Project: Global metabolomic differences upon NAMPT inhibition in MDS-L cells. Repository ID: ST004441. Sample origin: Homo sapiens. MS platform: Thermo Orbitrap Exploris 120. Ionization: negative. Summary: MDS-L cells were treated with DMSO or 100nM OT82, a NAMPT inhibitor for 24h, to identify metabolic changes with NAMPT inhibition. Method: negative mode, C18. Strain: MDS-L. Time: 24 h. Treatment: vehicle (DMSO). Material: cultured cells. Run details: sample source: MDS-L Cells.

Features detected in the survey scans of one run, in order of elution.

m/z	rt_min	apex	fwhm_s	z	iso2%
414.846	0.59	1.1e5	2	-	-
462.067	0.59	9.6e4	4	-	-
146.035	0.59	9.2e4	4	-	-
338.066	0.59	9.0e4	3	-	-
272.018	0.59	2.7e5	3	-	-
268.937	0.59	1.8e5	5	-	-
334.880	0.59	1.7e5	3	-	-
66.010	0.59	1.4e5	5	-	-
188.866	0.59	1.2e5	2	-	-
173.046	0.59	8.3e4	2	-	-
98.956	0.60	3.6e5	4	-	-
269.987	0.60	2.7e5	4	-	-
608.836	0.60	3.3e5	4	-	-
250.973	0.60	2.2e5	4	-	-
288.947	0.60	1.6e5	3	-	-
97.976	0.60	1.1e5	2	-	-
580.938	0.60	9.9e4	3	-	-
251.962	0.60	8.9e4	3	-	-
566.051	0.61	3.2e5	4	-	-
445.053	0.61	3.0e5	4	-	-
197.022	0.61	2.5e5	4	-	-
176.045	0.61	2.4e5	3	-	-
706.813	0.61	1.8e5	2	-	-
72.993	0.61	1.8e5	3	-	-
305.028	0.61	1.7e5	3	-	-
201.071	0.61	1.7e5	4	-	-
335.966	0.61	1.7e5	3	-	-
85.004	0.61	1.2e5	15	-	-
346.055	0.61	1.2e5	3	-	-
330.880	0.61	1.1e5	4	-	-
433.942	0.61	3.2e5	2	-	-
782.808	0.61	1.9e5	3	-	-
288.448	0.61	1.8e5	2	-	-
261.985	0.61	1.5e5	2	-	-
229.012	0.61	2.7e5	4	-	-
387.010	0.61	2.7e5	4	-	-
392.904	0.61	2.6e5	3	-	-
343.020	0.61	2.1e5	5	-	-
867.897	0.61	2.0e5	2	-	-
212.981	0.61	1.7e5	3	-	-
313.044	0.61	1.7e5	4	-	-
464.937	0.61	1.7e5	3	-	-
619.960	0.61	1.2e5	3	-	-
110.985	0.61	1.2e5	3	-	-
769.920	0.62	3.6e5	2	-	-
447.818	0.62	3.3e5	4	-	-
270.988	0.62	2.4e5	3	-	-
254.913	0.62	2.3e5	4	-	-
629.896	0.62	2.2e5	2	-	-
684.831	0.62	1.9e5	4	-	-
196.933	0.62	1.8e5	3	-	-
175.025	0.62	1.5e5	4	-	-
435.119	0.62	1.0e5	2	-	-
288.778	0.62	3.0e5	4	-	-
102.056	0.62	2.4e5	3	-	-
156.030	0.62	2.2e5	2	-	-
228.064	0.62	1.6e5	3	-	-
539.994	0.62	1.4e5	2	-	-
544.797	0.62	1.4e5	4	-	-
757.862	0.62	1.3e5	2	-	-
71.014	0.63	3.7e5	4	-	-
220.033	0.63	2.8e5	2	-	-
147.959	0.63	2.5e5	6	-	-
287.841	0.63	2.5e5	2	-	-
173.011	0.63	2.3e5	2	-	-
326.989	0.63	1.1e5	2	-	-
245.043	0.63	3.0e5	3	-	-
296.895	0.63	2.9e5	2	-	-
225.840	0.63	2.7e5	2	-	-
188.866	0.63	2.4e5	1	-	-
136.948	0.63	2.3e5	1	-	-
312.860	0.63	1.9e5	2	-	-
595.948	0.63	1.4e5	2	-	-
80.975	0.64	3.9e5	6	-	-
82.972	0.64	2.8e5	2	-	-
238.863	0.65	2.5e5	1	-	-
340.736	0.65	3.9e5	1	-	-
816.452	0.65	3.5e5	1	-	-
650.564	0.65	3.1e5	1	-	-
596.559	0.65	3.5e5	1	-	-
145.062	0.66	3.7e5	2	-	-
222.916	0.66	2.8e5	2	-	-
374.831	0.66	3.9e5	1	-	-
540.852	0.67	3.9e5	1	-	-
170.944	0.67	3.3e5	2	-	-
690.842	0.67	3.2e5	1	-	-
438.911	0.67	3.1e5	4	-	-
480.878	0.67	3.1e5	2	-	-
686.847	0.67	2.9e5	1	-	-
342.895	0.67	2.8e5	6	-	-
342.913	0.67	3.8e5	5	-	-
312.885	0.67	3.6e5	2	-	-
466.863	0.67	3.4e5	2	-	-
638.918	0.67	3.3e5	2	-	-
794.893	0.67	2.9e5	2	-	-
410.919	0.67	2.8e5	2	-	-
378.893	0.67	2.8e5	1	-	-
482.893	0.67	2.7e5	1	-	-
726.905	0.68	3.5e5	2	-	-
394.888	0.68	2.9e5	2	-	-
558.894	0.68	2.4e5	3	-	-
492.904	0.68	2.2e5	4	-	-
404.934	0.68	2.2e5	4	-	-
734.854	0.68	2.3e5	3	-	-
792.896	0.68	2.2e5	3	-	-
101.024	0.69	3.8e5	3	-	-
275.054	0.69	3.5e5	1	-	-
724.908	0.69	3.4e5	4	-	-
299.099	0.69	3.4e5	2	-	-
518.917	0.69	3.3e5	5	-	-
582.957	0.69	3.2e5	4	-	-
588.903	0.69	3.1e5	4	-	-
119.973	0.69	2.8e5	6	-	-
586.905	0.69	2.7e5	5	-	-
816.940	0.69	2.6e5	3	-	-
652.851	0.69	2.2e5	5	-	-
646.862	0.69	2.1e5	2	-	-
506.920	0.69	2.0e5	5	-	-
514.931	0.69	2.0e5	5	-	-
462.956	0.69	3.3e5	6	-	-
672.992	0.69	3.0e5	3	-	-
692.953	0.69	2.8e5	3	-	-
520.915	0.69	2.7e5	5	-	-
806.912	0.69	2.7e5	3	-	-
582.939	0.69	2.6e5	2	-	-
374.969	0.69	2.5e5	4	-	-
146.046	0.69	2.2e5	5	-	-
492.885	0.69	2.1e5	4	-	-
722.918	0.69	1.8e5	1	-	-
664.960	0.69	1.7e5	2	-	-
168.043	0.69	1.6e5	4	-	-
418.933	0.70	3.9e5	4	-	-
594.892	0.70	3.6e5	4	-	-
500.953	0.70	3.5e5	3	-	-
590.989	0.70	3.2e5	3	-	-
236.931	0.70	2.5e5	5	-	-
744.966	0.70	2.4e5	3	-	-
678.957	0.70	2.3e5	4	-	-
654.914	0.70	2.2e5	3	-	-
366.937	0.70	1.8e5	2	-	-
142.975	0.70	1.8e5	4	-	-
752.909	0.70	1.6e5	2	-	-
221.121	0.70	1.6e5	2	-	-
524.004	0.70	3.1e5	3	-	-
186.939	0.70	2.9e5	6	-	-
462.938	0.70	2.6e5	5	-	-
662.879	0.70	2.1e5	4	-	-
342.979	0.70	1.9e5	5	-	-
584.864	0.70	1.9e5	4	-	-
818.935	0.70	1.8e5	6	-	-
99.957	0.70	1.7e5	4	-	-
328.880	0.70	1.5e5	2	-	-
140.012	0.70	1.4e5	5	-	-
442.001	0.70	3.8e5	6	-	-
758.898	0.70	3.6e5	5	-	-
447.985	0.70	3.6e5	5	-	-
380.935	0.70	3.5e5	5	-	-
500.936	0.70	3.4e5	2	-	-
365.982	0.70	3.3e5	5	-	-
666.867	0.70	3.1e5	5	-	-
544.959	0.70	3.0e5	6	-	-
306.956	0.70	3.0e5	5	-	-
678.892	0.70	2.8e5	5	-	-
506.900	0.70	2.8e5	5	-	-
366.919	0.70	2.5e5	5	-	-
692.908	0.70	2.4e5	4	-	-
826.885	0.70	2.4e5	2	-	-
602.900	0.70	2.2e5	3	-	-
602.918	0.70	2.2e5	5	-	-
744.882	0.70	2.1e5	2	-	-
816.857	0.70	2.1e5	3	-	-
748.870	0.70	2.0e5	5	-	-
774.995	0.70	1.9e5	4	-	-
682.924	0.70	1.9e5	6	-	-
480.990	0.70	1.7e5	1	-	-
750.867	0.70	1.6e5	3	-	-
520.896	0.70	1.4e5	4	-	-
529.970	0.70	1.4e5	2	-	-
947.031	0.70	1.3e5	2	-	-
922.904	0.71	2.1e5	5	-	-
378.930	0.71	2.0e5	4	-	-
604.920	0.71	1.7e5	3	-	-
840.902	0.71	2.8e5	5	-	-
530.943	0.71	2.4e5	5	-	-
610.905	0.71	2.0e5	3	-	-
830.874	0.71	1.7e5	4	-	-
760.895	0.71	1.7e5	5	-	-
832.913	0.71	1.6e5	1	-	-
356.890	0.71	1.3e5	1	-	-
668.908	0.72	1.8e5	5	-	-
486.974	0.72	1.5e5	2	-	-
461.962	0.72	1.7e5	2	-	-
798.916	0.72	1.6e5	4	-	-
546.886	0.72	1.6e5	2	-	-
750.910	0.72	1.4e5	3	-	-
836.950	0.72	1.3e5	5	-	-
484.920	0.72	1.3e5	5	-	-
676.895	0.73	3.9e5	5	-	-
686.923	0.73	2.3e5	3	-	-
512.889	0.73	1.9e5	4	-	-
120.032	0.73	1.7e5	14	-	-
447.967	0.73	1.5e5	4	-	-
774.955	0.73	1.3e5	3	-	-
609.994	0.73	3.9e5	6	-	-
526.904	0.73	2.7e5	5	-	-
322.968	0.73	2.6e5	5	-	-
470.962	0.73	2.5e5	5	-	-
238.968	0.73	2.2e5	5	-	-
448.940	0.73	2.1e5	6	-	-
454.930	0.73	1.9e5	6	-	-
936.919	0.73	1.9e5	3	-	-
621.025	0.73	1.7e5	10	-	-
601.900	0.73	1.6e5	2	-	-
708.947	0.73	1.5e5	4	-	-
476.909	0.73	1.4e5	2	-	-
649.910	0.73	1.4e5	3	-	-
566.981	0.73	1.4e5	4	-	-
552.946	0.73	1.3e5	2	-	-
127.997	0.73	1.2e5	3	-	-
446.991	0.73	1.1e5	1	-	-
388.958	0.74	3.4e5	5	-	-
484.978	0.74	3.2e5	5	-	-
812.930	0.74	2.9e5	4	-	-
365.964	0.74	2.2e5	5	-	-
296.927	0.74	1.8e5	3	-	-
626.962	0.74	1.7e5	7	-	-
832.954	0.74	1.3e5	3	-	-
695.926	0.74	1.3e5	3	-	-
677.982	0.74	1.2e5	3	-	-
74.962	0.74	3.3e5	4	-	-
864.945	0.74	2.8e5	7	-	-
596.888	0.74	1.8e5	4	-	-
742.880	0.74	1.1e5	3	-	-
468.946	0.74	3.8e5	5	-	-
854.917	0.74	3.0e5	4	-	-
692.973	0.74	2.9e5	5	-	-
380.953	0.74	2.9e5	6	-	-
706.968	0.74	2.5e5	6	-	-
691.997	0.74	2.2e5	6	-	-
850.928	0.74	1.7e5	4	-	-
706.885	0.74	1.7e5	3	-	-
283.979	0.74	1.7e5	2	-	-
668.863	0.74	1.6e5	4	-	-
754.947	0.74	1.6e5	4	-	-
774.911	0.74	1.5e5	2	-	-
774.000	0.74	1.2e5	5	-	-
582.939	0.74	1.2e5	2	-	-
613.922	0.74	1.2e5	2	-	-
782.942	0.75	3.9e5	8	-	-
536.933	0.75	3.5e5	5	-	-
404.971	0.75	2.4e5	5	-	-
730.928	0.75	1.8e5	6	-	-
788.888	0.75	1.8e5	2	-	-
912.875	0.75	1.5e5	3	-	-
692.869	0.75	1.4e5	2	-	-
612.946	0.75	1.3e5	3	-	-
364.986	0.75	1.2e5	2	-	-
702.935	0.75	1.7e5	4	-	-
772.954	0.75	1.2e5	2	-	-
590.941	0.75	1.1e5	2	-	-
566.923	0.76	2.2e5	5	-	-
740.933	0.76	1.5e5	2	-	-
448.922	0.76	1.1e5	2	-	-
688.917	0.76	1.6e5	2	-	-
672.944	0.76	1.5e5	4	-	-
625.944	0.76	1.3e5	3	-	-
788.971	0.76	1.2e5	4	-	-
626.944	0.77	2.5e5	6	-	-
673.995	0.77	2.1e5	2	-	-
946.948	0.77	2.0e5	5	-	-
603.973	0.77	1.6e5	3	-	-
765.946	0.77	1.2e5	4	-	-
741.983	0.77	8.7e4	1	-	-
878.961	0.78	3.7e5	3	-	-
960.963	0.78	2.4e5	6	-	-
685.976	0.78	1.9e5	4	-	-
719.970	0.78	1.8e5	4	-	-
644.974	0.78	1.6e5	6	-	-
589.957	0.78	1.2e5	3	-	-
635.040	0.78	3.3e5	6	-	-
620.979	0.78	3.1e5	3	-	-
725.987	0.78	2.3e5	4	-	-
726.978	0.78	1.8e5	4	-	-
784.029	0.78	1.7e5	2	-	-
768.021	0.78	1.5e5	5	-	-
797.960	0.78	1.4e5	3	-	-
673.028	0.78	1.4e5	4	-	-
724.943	0.78	1.3e5	3	-	-
889.994	0.78	1.2e5	5	-	-
671.960	0.78	1.2e5	2	-	-
739.938	0.78	1.2e5	1	-	-
637.967	0.79	3.0e5	2	-	-
650.013	0.79	3.0e5	5	-	-
510.980	0.79	2.7e5	7	-	-
822.006	0.79	2.5e5	5	-	-
428.977	0.79	2.4e5	6	-	-
710.969	0.79	2.2e5	6	-	-
767.979	0.79	1.9e5	3	-	-
697.957	0.79	1.9e5	4	-	-
937.002	0.79	1.7e5	3	-	-
185.043	0.79	1.6e5	6	-	-
130.944	0.79	1.5e5	2	-	-
876.968	0.79	1.4e5	5	-	-
592.983	0.79	9.6e4	3	-	-
717.017	0.79	9.5e4	2	-	-
398.987	0.79	3.0e5	7	-	-
698.500	0.79	2.0e5	4	-	-
690.949	0.79	1.6e5	5	-	-
669.985	0.79	1.5e5	3	-	-
904.009	0.79	1.5e5	5	-	-
145.062	0.79	1.5e5	1	-	-
479.978	0.79	1.2e5	2	-	-
292.966	0.79	1.1e5	3	-	-
720.950	0.79	1.0e5	2	-	-
679.010	0.79	1.0e5	1	-	-
755.976	0.79	9.0e4	5	-	-
480.991	0.79	3.3e5	4	-	-
874.973	0.79	2.9e5	2	-	-
553.011	0.79	2.3e5	3	-	-
763.942	0.79	1.7e5	4	-	-
794.966	0.79	1.6e5	6	-	-
826.955	0.79	1.6e5	4	-	-
599.962	0.79	1.5e5	2	-	-
785.953	0.79	1.5e5	5	-	-
628.982	0.79	1.5e5	5	-	-
731.033	0.79	1.3e5	3	-	-
703.950	0.79	1.2e5	5	-	-
575.495	0.79	1.2e5	4	-	-
486.007	0.80	3.3e5	5	-	-
600.971	0.80	2.9e5	6	-	-
822.961	0.80	2.6e5	5	-	-
695.963	0.80	2.5e5	5	-	-
579.966	0.80	2.5e5	4	-	-
630.959	0.80	2.4e5	4	-	-
846.979	0.80	1.7e5	4	-	-
870.940	0.80	1.6e5	4	1	-
562.994	0.80	1.4e5	5	-	-
234.981	0.80	1.4e5	8	-	-
658.976	0.80	1.3e5	4	-	-
890.942	0.80	9.9e4	3	-	-
680.958	0.80	3.7e5	5	1	-
316.984	0.80	3.2e5	8	-	-
830.949	0.80	3.1e5	5	-	-
746.986	0.80	2.8e5	5	-	-
702.969	0.80	2.7e5	4	-	-
792.969	0.80	2.6e5	4	-	-
784.974	0.80	2.4e5	4	-	-
825.976	0.80	2.4e5	4	-	-
895.998	0.80	2.3e5	4	-	-
640.964	0.80	2.0e5	2	-	-
643.984	0.80	1.9e5	5	-	-
672.991	0.80	1.9e5	5	-	-
487.001	0.80	1.9e5	9	-	-
860.995	0.80	1.8e5	5	-	-
606.999	0.80	1.5e5	6	-	-
362.081	0.80	1.5e5	2	-	-
129.056	0.80	1.5e5	3	-	-
739.501	0.80	1.4e5	3	-	-
121.030	0.80	1.3e5	5	-	-
928.925	0.80	1.3e5	4	-	-
235.974	0.80	1.1e5	2	-	-
881.975	0.80	9.6e4	3	-	-
628.952	0.80	8.6e4	2	-	-
661.969	0.81	3.8e5	4	2	-
709.979	0.81	3.5e5	4	-	-
524.996	0.81	3.4e5	6	-	-
198.075	0.81	3.3e5	2	-	-
650.491	0.81	3.1e5	4	-	-
732.971	0.81	2.9e5	4	-	-
843.016	0.81	2.9e5	3	-	-
654.962	0.81	2.6e5	4	-	-
769.010	0.81	2.6e5	4	-	-
582.980	0.81	2.6e5	5	-	-
712.963	0.81	2.3e5	7	-	-
635.994	0.81	2.2e5	4	-	-
691.492	0.81	2.2e5	3	-	-
956.975	0.81	2.0e5	4	-	-
787.988	0.81	2.0e5	3	-	-
885.964	0.81	1.9e5	3	-	-
860.938	0.81	1.9e5	4	-	-
238.994	0.81	1.9e5	6	-	-
821.982	0.81	1.8e5	4	-	-
572.958	0.81	1.7e5	2	-	-
548.957	0.81	1.6e5	7	-	-
587.981	0.81	1.5e5	3	-	-
540.103	0.81	1.5e5	2	-	-
691.969	0.81	1.5e5	4	-	-
616.497	0.81	1.4e5	5	-	-
649.947	0.81	1.3e5	5	-	-
788.938	0.81	1.3e5	4	-	-
900.971	0.81	1.2e5	2	-	-
688.973	0.81	1.2e5	3	-	-
780.503	0.81	1.2e5	3	-	-
790.034	0.81	8.1e4	2	-	-
538.975	0.81	3.7e5	7	-	-
912.952	0.81	3.2e5	5	-	-
743.973	0.81	3.2e5	4	2	-
750.980	0.81	3.0e5	4	-	-
970.993	0.81	3.0e5	3	-	-
376.096	0.81	3.0e5	2	-	-
